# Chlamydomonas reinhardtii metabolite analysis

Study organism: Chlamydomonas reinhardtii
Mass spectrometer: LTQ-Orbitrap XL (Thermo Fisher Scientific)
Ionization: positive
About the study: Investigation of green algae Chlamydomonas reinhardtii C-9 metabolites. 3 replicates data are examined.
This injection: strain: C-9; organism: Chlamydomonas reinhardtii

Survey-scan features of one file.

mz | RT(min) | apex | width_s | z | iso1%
151.9510 | 15.20 | 4.0e4 | 22 | - | -
299.9257 | 15.20 | 3.8e4 | 19 | - | -
215.9644 | 15.20 | 3.7e4 | 19 | - | -
297.9673 | 15.20 | 3.5e4 | 13 | - | -
351.8971 | 15.20 | 3.5e4 | 19 | - | -
272.8727 | 15.20 | 3.4e4 | 63 | - | -
355.9132 | 15.20 | 3.3e4 | 19 | - | -
231.9385 | 15.20 | 2.9e4 | 19 | - | -
283.9518 | 15.25 | 4.1e4 | 22 | - | -
335.9232 | 15.25 | 2.9e4 | 19 | - | -
232.1291 | 15.25 | 2.9e4 | 16 | - | -
874.8788 | 15.30 | 3.4e4 | 89 | - | -
189.0523 | 15.30 | 3.0e4 | 117 | - | -
488.1971 | 15.36 | 7.2e4 | 19 | - | -
282.0485 | 15.36 | 4.8e4 | 39 | - | -
900.3634 | 15.36 | 3.7e4 | 84 | - | -
526.1532 | 15.36 | 3.2e4 | 16 | - | -
203.1026 | 15.41 | 1.2e5 | 19 | - | -
510.1791 | 15.41 | 5.8e4 | 16 | - | -
384.9808 | 15.41 | 3.0e4 | 32 | - | -
226.9094 | 15.47 | 1.0e5 | 88 | - | -
300.8626 | 15.47 | 7.3e4 | 61 | - | -
384.8239 | 15.47 | 6.8e4 | 42 | - | -
294.8967 | 15.47 | 6.2e4 | 68 | - | -
266.2324 | 15.47 | 5.1e4 | 92 | - | -
384.1498 | 15.47 | 4.8e4 | 16 | - | -
552.7888 | 15.47 | 4.1e4 | 39 | - | -
469.1057 | 15.47 | 3.2e4 | 20 | - | -
843.4540 | 15.47 | 3.2e4 | 105 | - | -
398.8395 | 15.47 | 3.1e4 | 78 | - | -
414.8133 | 15.47 | 3.1e4 | 55 | - | -
406.1316 | 15.52 | 5.8e4 | 16 | - | -
422.1056 | 15.52 | 3.6e4 | 16 | - | -
900.8653 | 15.52 | 3.6e4 | 81 | - | -
191.1026 | 15.57 | 1.7e5 | 23 | - | -
325.0429 | 15.57 | 5.4e4 | 48 | - | -
870.3942 | 15.63 | 4.3e4 | 101 | - | -
368.8501 | 15.68 | 6.2e4 | 58 | - | -
362.0858 | 15.68 | 4.6e4 | 26 | - | -
536.8148 | 15.68 | 4.3e4 | 39 | - | -
520.8408 | 15.68 | 3.5e4 | 45 | - | -
316.8786 | 15.74 | 1.7e5 | 52 | - | -
378.9001 | 15.74 | 1.6e5 | 39 | - | -
210.9354 | 15.74 | 1.5e5 | 61 | - | -
262.9068 | 15.74 | 1.3e5 | 68 | - | -
384.8660 | 15.74 | 9.9e4 | 55 | - | -
300.9047 | 15.74 | 9.6e4 | 49 | - | -
462.8614 | 15.74 | 9.3e4 | 42 | - | -
240.9248 | 15.74 | 7.5e4 | 74 | - | -
468.8274 | 15.74 | 6.7e4 | 49 | - | -
278.9228 | 15.74 | 6.3e4 | 45 | - | -
368.8921 | 15.74 | 6.1e4 | 39 | - | -
274.1396 | 15.74 | 4.6e4 | 98 | - | -
530.8489 | 15.74 | 4.4e4 | 39 | - | -
729.2395 | 15.74 | 4.1e4 | 105 | - | -
352.8761 | 15.74 | 4.1e4 | 45 | - | -
514.8749 | 15.74 | 4.0e4 | 39 | - | -
235.1693 | 15.74 | 2.9e4 | 109 | - | -
436.8374 | 15.74 | 2.9e4 | 42 | - | -
446.8875 | 15.79 | 8.5e4 | 49 | - | -
362.9262 | 15.79 | 8.4e4 | 26 | - | -
452.8533 | 15.79 | 6.6e4 | 42 | - | -
235.1868 | 15.79 | 4.6e4 | 55 | - | -
436.8795 | 15.79 | 4.2e4 | 23 | - | -
1147.7572 | 15.79 | 3.8e4 | 128 | - | -
218.1135 | 15.85 | 1.4e5 | 19 | - | -
230.1135 | 15.85 | 7.5e4 | 23 | - | -
180.0866 | 15.85 | 4.2e4 | 26 | - | -
284.8887 | 15.85 | 3.6e4 | 55 | - | -
349.0793 | 15.85 | 2.9e4 | 16 | - | -
859.4033 | 15.90 | 7.9e4 | 102 | 1 | 39
262.1760 | 15.90 | 5.4e4 | 19 | - | -
410.1589 | 15.90 | 4.6e4 | 19 | - | -
230.9430 | 15.90 | 3.9e4 | 61 | - | -
882.3880 | 15.90 | 3.2e4 | 87 | - | -
435.1669 | 15.90 | 2.9e4 | 146 | - | -
266.0746 | 15.95 | 6.2e4 | 58 | - | -
194.1023 | 15.95 | 5.7e4 | 16 | - | -
187.0713 | 15.95 | 3.4e4 | 22 | - | -
277.1028 | 16.01 | 1.2e5 | 16 | - | -
249.1080 | 16.01 | 8.1e4 | 16 | - | -
206.1022 | 16.01 | 4.9e4 | 22 | - | -
1579.5079 | 16.01 | 4.6e4 | 26 | 3 | 194
586.9691 | 16.01 | 4.5e4 | 95 | - | -
262.1032 | 16.01 | 3.2e4 | 22 | - | -
870.8960 | 16.01 | 3.2e4 | 132 | - | -
171.0053 | 16.06 | 1.6e5 | 60 | - | -
1181.1278 | 16.06 | 1.5e5 | 22 | 1 | 25
1181.6290 | 16.06 | 8.9e4 | 29 | - | -
859.9047 | 16.06 | 7.8e4 | 83 | - | -
553.2611 | 16.06 | 6.5e4 | 85 | - | -
1221.6681 | 16.06 | 6.0e4 | 48 | 3 | 244
541.6147 | 16.06 | 4.7e4 | 83 | - | -
1608.8000 | 16.06 | 3.7e4 | 35 | 1 | 124
1186.6227 | 16.06 | 3.7e4 | 35 | 2 | 89
1609.4686 | 16.06 | 3.5e4 | 26 | - | -
1186.3723 | 16.06 | 3.5e4 | 23 | 1 | 54
1593.8110 | 16.06 | 3.4e4 | 26 | 3 | 191
167.0484 | 16.06 | 3.1e4 | 16 | - | -
1602.8091 | 16.06 | 2.9e4 | 29 | - | -
1581.1564 | 16.12 | 1.6e5 | 26 | 3 | 270
1586.4839 | 16.12 | 4.8e4 | 22 | 3 | 265
1609.1343 | 16.12 | 3.7e4 | 19 | - | -
1616.4606 | 16.12 | 3.2e4 | 29 | - | -
1573.8322 | 16.17 | 1.4e5 | 29 | 3 | 267
191.0662 | 16.17 | 8.4e4 | 32 | - | -
1180.8771 | 16.17 | 8.0e4 | 32 | 2 | 143
1603.1413 | 16.17 | 3.1e4 | 32 | 1 | 144
327.0150 | 16.22 | 8.9e4 | 16 | - | -
275.0015 | 16.22 | 8.0e4 | 16 | - | -
342.9888 | 16.22 | 6.0e4 | 16 | - | -
395.0024 | 16.22 | 4.9e4 | 10 | - | -
326.9729 | 16.22 | 4.7e4 | 13 | - | -
1603.4755 | 16.22 | 4.1e4 | 35 | 1 | 108
1186.8730 | 16.22 | 3.8e4 | 42 | - | -
547.9351 | 16.22 | 3.7e4 | 60 | - | -
259.0276 | 16.28 | 1.3e5 | 16 | - | -
169.0583 | 16.28 | 1.2e5 | 16 | - | -
310.9988 | 16.28 | 9.4e4 | 19 | - | -
289.0171 | 16.28 | 8.7e4 | 19 | - | -
163.1328 | 16.28 | 3.6e4 | 89 | - | -
1623.1907 | 16.28 | 3.2e4 | 13 | - | -
408.9758 | 16.28 | 2.9e4 | 16 | - | -
560.2186 | 16.28 | 2.9e4 | 22 | - | -
1611.4719 | 16.28 | 2.9e4 | 19 | - | -
1609.8487 | 16.33 | 9.5e4 | 16 | - | -
204.0978 | 16.33 | 9.3e4 | 19 | - | -
1609.5142 | 16.33 | 9.2e4 | 13 | - | -
318.0647 | 16.33 | 9.2e4 | 13 | - | -
1609.1798 | 16.33 | 8.3e4 | 13 | 1 | 109
582.2001 | 16.33 | 5.2e4 | 16 | - | -
386.0520 | 16.33 | 4.0e4 | 13 | - | -
334.0386 | 16.33 | 3.7e4 | 13 | - | -
269.9725 | 16.38 | 1.6e5 | 19 | - | -
301.9624 | 16.38 | 1.1e5 | 19 | - | -
881.3851 | 16.38 | 6.9e4 | 118 | - | -
293.0121 | 16.38 | 6.8e4 | 13 | - | -
249.1080 | 16.38 | 6.3e4 | 19 | - | -
345.0255 | 16.38 | 6.2e4 | 13 | - | -
285.9464 | 16.38 | 5.6e4 | 19 | - | -
337.9598 | 16.38 | 5.2e4 | 16 | - | -
413.0129 | 16.38 | 4.9e4 | 13 | - | -
245.1149 | 16.38 | 4.8e4 | 25 | - | -
1603.8105 | 16.38 | 4.8e4 | 35 | 1 | 38
369.9499 | 16.38 | 4.5e4 | 19 | - | -
548.2693 | 16.38 | 4.1e4 | 73 | - | -
1206.7390 | 16.38 | 3.4e4 | 13 | - | -
285.9885 | 16.43 | 1.9e5 | 22 | - | -
233.9750 | 16.43 | 8.5e4 | 19 | - | -
353.9758 | 16.43 | 7.6e4 | 19 | - | -
214.9691 | 16.43 | 6.8e4 | 70 | - | -
884.9181 | 16.43 | 3.3e4 | 13 | 2 | 60
334.1243 | 16.43 | 3.1e4 | 16 | - | -
489.9507 | 16.43 | 3.1e4 | 19 | - | -
437.9371 | 16.43 | 3.0e4 | 19 | - | -
421.9633 | 16.49 | 4.7e4 | 22 | - | -
359.9418 | 16.49 | 3.8e4 | 19 | - | -
377.1419 | 16.49 | 3.6e4 | 25 | 3 | 73
881.8869 | 16.54 | 5.5e4 | 113 | - | -
553.5955 | 16.54 | 5.5e4 | 76 | - | -
866.8921 | 16.54 | 5.1e4 | 34 | - | -
1346.4063 | 16.54 | 4.9e4 | 36 | - | -
892.3759 | 16.54 | 4.1e4 | 64 | - | -
232.9797 | 16.54 | 3.6e4 | 54 | - | -
346.1243 | 16.59 | 1.5e5 | 19 | 1 | 13
362.9262 | 16.59 | 1.4e5 | 28 | - | -
232.9174 | 16.59 | 1.4e5 | 28 | - | -
263.0873 | 16.59 | 1.3e5 | 25 | - | -
378.9001 | 16.59 | 8.1e4 | 28 | - | -
446.8875 | 16.59 | 7.2e4 | 28 | - | -
316.8786 | 16.59 | 6.3e4 | 25 | - | -
278.9228 | 16.59 | 5.9e4 | 31 | - | -
436.8795 | 16.59 | 4.4e4 | 27 | - | -
384.8660 | 16.59 | 3.9e4 | 25 | - | -
177.1233 | 16.64 | 1.3e5 | 16 | - | -
485.0641 | 16.64 | 1.1e5 | 22 | - | -
501.0800 | 16.64 | 6.0e4 | 16 | - | -
381.8016 | 16.64 | 5.7e4 | 25 | - | -
449.0666 | 16.64 | 5.6e4 | 19 | - | -
350.0123 | 16.64 | 5.6e4 | 19 | - | -
489.7179 | 16.64 | 3.9e4 | 44 | - | -
326.8143 | 16.64 | 3.9e4 | 41 | 3 | 55
699.2499 | 16.64 | 3.2e4 | 27 | - | -
637.0552 | 16.64 | 3.1e4 | 16 | - | -
504.8671 | 16.64 | 3.0e4 | 25 | - | -
328.0303 | 16.70 | 1.8e5 | 19 | - | -
572.1989 | 16.70 | 8.7e4 | 25 | 2 | 55
325.1127 | 16.70 | 6.6e4 | 16 | - | -
221.0508 | 16.70 | 6.4e4 | 16 | - | -
569.0676 | 16.70 | 4.6e4 | 19 | - | -
441.1002 | 16.70 | 3.9e4 | 16 | - | -
514.8749 | 16.70 | 3.5e4 | 28 | - | -
551.3512 | 16.70 | 3.0e4 | 34 | - | -
289.0381 | 16.70 | 3.0e4 | 16 | - | -
534.9357 | 16.70 | 2.9e4 | 25 | - | -
1103.7025 | 16.75 | 9.1e4 | 108 | - | -
415.4483 | 16.75 | 4.2e4 | 37 | - | -
1346.7409 | 16.75 | 4.1e4 | 28 | - | -
294.9388 | 16.80 | 1.6e5 | 28 | - | -
245.0120 | 16.80 | 1.1e5 | 16 | - | -
300.9047 | 16.80 | 1.0e5 | 31 | - | -
430.9136 | 16.80 | 9.6e4 | 27 | - | -
312.9994 | 16.80 | 8.7e4 | 16 | - | -
276.1189 | 16.80 | 8.1e4 | 20 | - | -
368.8921 | 16.80 | 6.5e4 | 31 | - | -
866.3906 | 16.80 | 5.9e4 | 37 | 1 | 47
1346.0718 | 16.80 | 5.8e4 | 36 | - | -
296.9834 | 16.80 | 5.5e4 | 16 | - | -
192.9986 | 16.80 | 5.3e4 | 12 | - | -
498.9010 | 16.80 | 5.1e4 | 27 | - | -
380.9868 | 16.80 | 4.4e4 | 12 | - | -
415.1975 | 16.80 | 4.2e4 | 66 | 2 | 55
1191.6655 | 16.80 | 3.6e4 | 85 | 1 | 68
352.0629 | 16.80 | 3.2e4 | 15 | - | -
538.1741 | 16.80 | 2.9e4 | 12 | - | -
541.1737 | 16.85 | 8.4e4 | 15 | - | -
191.0662 | 16.85 | 7.7e4 | 12 | - | -
235.0925 | 16.85 | 4.8e4 | 75 | - | -
218.1135 | 16.90 | 1.8e5 | 17 | - | -
220.0481 | 16.90 | 1.0e5 | 25 | - | -
427.1222 | 16.90 | 7.6e4 | 11 | - | -
204.0978 | 16.90 | 3.0e4 | 19 | - | -
640.2657 | 16.94 | 8.1e4 | 11 | 1 | 35
637.2663 | 16.94 | 4.0e4 | 13 | - | -
207.0975 | 16.94 | 4.0e4 | 19 | - | -
560.1090 | 16.94 | 2.9e4 | 19 | - | -
341.1318 | 16.98 | 1.0e5 | 53 | - | -
327.1073 | 16.98 | 8.9e4 | 50 | - | -
311.1298 | 16.98 | 6.5e4 | 53 | 1 | 15
258.1311 | 16.98 | 6.3e4 | 35 | - | -
395.0510 | 16.98 | 4.9e4 | 53 | - | -
736.4776 | 16.98 | 4.8e4 | 58 | - | -
827.3502 | 16.98 | 4.7e4 | 16 | 1 | 53
810.8839 | 16.98 | 4.0e4 | 48 | - | -
1614.1902 | 16.98 | 3.9e4 | 10 | 3 | 165
1717.7991 | 16.98 | 3.7e4 | 59 | - | -
464.1973 | 17.03 | 1.6e5 | 16 | 1 | 14
423.1372 | 17.03 | 1.2e5 | 35 | 1 | 14
243.1550 | 17.03 | 1.1e5 | 47 | - | -
341.1223 | 17.03 | 1.0e5 | 61 | - | -
981.4731 | 17.03 | 9.9e4 | 16 | 2 | 96
273.1227 | 17.03 | 6.7e4 | 53 | - | -
413.2660 | 17.03 | 6.1e4 | 62 | - | -
304.1138 | 17.03 | 5.0e4 | 21 | - | -
176.1029 | 17.03 | 3.3e4 | 21 | - | -
304.0689 | 17.03 | 3.1e4 | 45 | - | -
446.1168 | 17.03 | 2.9e4 | 21 | - | -
297.0742 | 17.07 | 8.9e4 | 50 | - | -
343.0797 | 17.07 | 7.5e4 | 56 | - | -
1422.8122 | 17.07 | 7.3e4 | 43 | - | -
296.0664 | 17.07 | 6.8e4 | 53 | - | -
1390.1158 | 17.07 | 5.8e4 | 43 | - | -
1397.4428 | 17.07 | 4.3e4 | 38 | 1 | 42
1390.7845 | 17.07 | 3.8e4 | 33 | - | -
1382.4540 | 17.12 | 8.1e4 | 90 | - | -
348.1400 | 17.12 | 5.5e4 | 23 | - | -
1397.7772 | 17.12 | 3.3e4 | 47 | - | -
198.0526 | 17.17 | 1.2e5 | 18 | - | -
1037.3432 | 17.17 | 3.3e4 | 74 | - | -
206.0336 | 17.20 | 1.7e5 | 56 | - | -
238.0450 | 17.20 | 1.5e5 | 16 | - | -
1423.1465 | 17.20 | 1.0e5 | 38 | - | -
190.0560 | 17.20 | 8.6e4 | 58 | - | -
917.9429 | 17.20 | 7.9e4 | 16 | 2 | 84
1423.8155 | 17.20 | 4.7e4 | 40 | - | -
1397.1086 | 17.20 | 3.8e4 | 35 | 1 | 50
260.0269 | 17.20 | 3.7e4 | 16 | - | -
431.1189 | 17.20 | 3.4e4 | 10 | - | -
1412.0974 | 17.20 | 3.0e4 | 21 | 1 | 40
1389.4473 | 17.20 | 3.0e4 | 36 | 3 | 178
1383.4567 | 17.25 | 7.1e4 | 73 | - | -
485.1740 | 17.25 | 3.4e4 | 12 | - | -
1116.0562 | 17.25 | 2.9e4 | 71 | - | -
471.1907 | 17.33 | 1.2e5 | 61 | - | -
1382.7881 | 17.33 | 1.1e5 | 77 | 1 | 42
1423.4810 | 17.33 | 7.7e4 | 45 | 1 | 22
1404.7702 | 17.33 | 3.4e4 | 28 | - | -
163.0713 | 17.37 | 1.2e5 | 37 | - | -
1620.8250 | 17.37 | 1.1e5 | 83 | 1 | 58
1390.4497 | 17.37 | 7.5e4 | 35 | - | -
1114.5517 | 17.37 | 6.7e4 | 74 | 2 | 121
1080.2177 | 17.37 | 6.6e4 | 77 | 1 | 107
369.1615 | 17.37 | 4.3e4 | 20 | - | -
379.0787 | 17.37 | 3.7e4 | 53 | - | -
601.1615 | 17.37 | 3.7e4 | 34 | - | -
1718.8020 | 17.37 | 2.9e4 | 68 | 1 | 55
469.1441 | 17.41 | 1.1e5 | 32 | 1 | 13
503.1846 | 17.41 | 6.2e4 | 43 | 1 | 17
1357.0778 | 17.41 | 5.4e4 | 36 | - | -
248.0876 | 17.41 | 5.3e4 | 22 | - | -
1356.7433 | 17.41 | 4.6e4 | 27 | 1 | 54
1424.1496 | 17.41 | 3.6e4 | 33 | - | -
984.9693 | 17.41 | 3.3e4 | 54 | 2 | 90
265.1369 | 17.41 | 3.0e4 | 58 | - | -
248.1240 | 17.45 | 4.7e4 | 37 | - | -
1357.4120 | 17.45 | 3.5e4 | 48 | - | -
222.0059 | 17.53 | 1.7e5 | 62 | - | -
1383.1228 | 17.53 | 9.0e4 | 83 | - | -
1109.6624 | 17.53 | 8.5e4 | 460 | - | -
249.0716 | 17.53 | 3.0e4 | 31 | - | -
1620.3227 | 17.53 | 2.9e4 | 17 | - | -
1619.8225 | 17.57 | 1.2e5 | 96 | - | -
1080.5520 | 17.57 | 1.2e5 | 96 | - | -
235.1750 | 17.57 | 6.2e4 | 108 | - | -
235.1869 | 17.57 | 5.5e4 | 44 | - | -
1123.7205 | 17.57 | 4.6e4 | 77 | - | -
1382.1197 | 17.57 | 4.4e4 | 70 | - | -
810.8850 | 17.57 | 4.1e4 | 93 | 2 | 51
1123.6244 | 17.57 | 3.9e4 | 83 | 1 | 80
1080.8861 | 17.61 | 1.1e5 | 74 | - | -
176.0917 | 17.69 | 7.7e4 | 124 | - | -
266.1233 | 17.69 | 6.3e4 | 20 | - | -
463.1669 | 17.69 | 5.6e4 | 23 | - | -
1115.5547 | 17.73 | 6.1e4 | 67 | - | -
235.1760 | 17.73 | 5.2e4 | 35 | - | -
1123.6264 | 17.73 | 3.3e4 | 81 | - | -
361.2347 | 17.73 | 3.0e4 | 587 | - | -
235.1856 | 17.79 | 6.2e4 | 140 | - | -
1123.7384 | 17.79 | 3.6e4 | 96 | 1 | 64
810.9529 | 17.79 | 3.2e4 | 125 | - | -
810.3761 | 17.83 | 3.9e4 | 83 | - | -
1123.6090 | 17.83 | 3.1e4 | 52 | 1 | 61
1110.6658 | 17.87 | 6.1e4 | 460 | 1 | 35
262.1033 | 17.93 | 6.4e4 | 35 | - | -
204.0978 | 17.93 | 5.9e4 | 27 | - | -
833.9004 | 17.97 | 3.3e4 | 144 | - | -
190.0822 | 18.03 | 4.8e4 | 33 | - | -
189.0870 | 18.08 | 9.0e4 | 30 | - | -
232.9174 | 18.08 | 7.3e4 | 71 | - | -
251.0613 | 18.08 | 6.0e4 | 25 | - | -
322.1424 | 18.08 | 3.0e4 | 47 | - | -
362.9262 | 18.13 | 1.4e5 | 72 | - | -
242.9253 | 18.13 | 9.5e4 | 72 | - | -
498.9010 | 18.13 | 4.5e4 | 72 | - | -
248.0876 | 18.13 | 4.4e4 | 25 | - | -
482.7101 | 18.13 | 4.3e4 | 44 | 2 | 70
378.9001 | 18.13 | 3.4e4 | 63 | - | -
300.9047 | 18.18 | 5.9e4 | 72 | - | -
276.1189 | 18.18 | 3.9e4 | 25 | - | -
1145.0580 | 18.18 | 3.0e4 | 25 | 2 | 106
368.8922 | 18.24 | 3.7e4 | 71 | - | -
1191.6654 | 18.24 | 3.2e4 | 98 | - | -
415.1954 | 18.29 | 7.5e4 | 39 | - | -
174.9380 | 18.29 | 4.2e4 | 69 | - | -
310.9127 | 18.29 | 3.6e4 | 60 | - | -
207.0352 | 18.29 | 3.4e4 | 20 | - | -
436.8796 | 18.29 | 3.3e4 | 63 | - | -
521.1724 | 18.29 | 3.1e4 | 20 | - | -
372.4700 | 18.29 | 3.0e4 | 32 | 3 | 58
234.1084 | 18.35 | 8.4e4 | 26 | - | -
810.3806 | 18.35 | 3.6e4 | 102 | - | -
219.0975 | 18.35 | 3.4e4 | 23 | - | -
338.1320 | 18.40 | 3.3e4 | 26 | - | -
527.1581 | 18.46 | 1.0e5 | 16 | 1 | 11
221.0768 | 18.46 | 7.2e4 | 26 | - | -
313.0293 | 18.46 | 4.1e4 | 57 | - | -
273.0369 | 18.46 | 3.9e4 | 48 | - | -
377.1298 | 18.46 | 3.1e4 | 19 | - | -
566.8886 | 18.46 | 3.0e4 | 66 | - | -
587.2294 | 18.51 | 1.7e5 | 16 | 1 | 20
327.4862 | 18.51 | 1.4e5 | 45 | 3 | 52
490.7258 | 18.51 | 8.4e4 | 45 | 2 | 46
565.1912 | 18.51 | 4.4e4 | 29 | 2 | 69
294.9388 | 18.57 | 1.6e5 | 72 | - | -
430.9136 | 18.57 | 9.9e4 | 72 | - | -
833.3994 | 18.57 | 8.5e4 | 185 | - | -
164.9300 | 18.57 | 8.5e4 | 82 | - | -
1087.4907 | 18.57 | 7.7e4 | 22 | 1 | 45
210.9355 | 18.57 | 6.5e4 | 69 | - | -
866.3905 | 18.57 | 6.0e4 | 103 | 2 | 122
358.1607 | 18.57 | 5.1e4 | 19 | - | -
215.1253 | 18.57 | 4.3e4 | 413 | - | -
900.3843 | 18.57 | 3.5e4 | 91 | - | -
264.1077 | 18.57 | 3.4e4 | 25 | - | -
346.1607 | 18.57 | 3.3e4 | 19 | - | -
226.0798 | 18.57 | 3.1e4 | 19 | - | -
386.0470 | 18.72 | 1.7e5 | 41 | - | -
550.1180 | 18.72 | 6.5e4 | 15 | - | -
408.0290 | 18.72 | 5.1e4 | 38 | - | -
900.8859 | 18.72 | 4.4e4 | 67 | - | -
474.3787 | 18.72 | 3.7e4 | 22 | - | -
951.9223 | 18.72 | 3.0e4 | 88 | 2 | 75
262.1032 | 18.77 | 5.2e4 | 25 | - | -
326.9827 | 18.77 | 3.3e4 | 63 | - | -
462.9575 | 18.77 | 3.3e4 | 52 | - | -
699.2499 | 18.77 | 2.9e4 | 83 | - | -
365.1052 | 18.82 | 4.5e4 | 16 | - | -
248.0876 | 18.82 | 3.9e4 | 31 | - | -
372.9882 | 18.88 | 7.4e4 | 67 | - | -
569.3203 | 18.88 | 6.7e4 | 36 | 2 | 65
795.8888 | 18.88 | 4.6e4 | 36 | 2 | 78
402.9776 | 18.88 | 3.8e4 | 40 | - | -
440.9755 | 18.88 | 3.6e4 | 66 | - | -
480.1125 | 18.88 | 3.4e4 | 25 | - | -
234.1084 | 18.93 | 1.1e5 | 21 | - | -
940.9313 | 18.93 | 7.0e4 | 85 | - | -
810.4401 | 18.93 | 5.5e4 | 66 | - | -
700.3930 | 18.93 | 3.4e4 | 30 | 2 | 74
951.4208 | 18.93 | 3.4e4 | 31 | - | -
417.1601 | 18.99 | 1.8e5 | 15 | 1 | 16
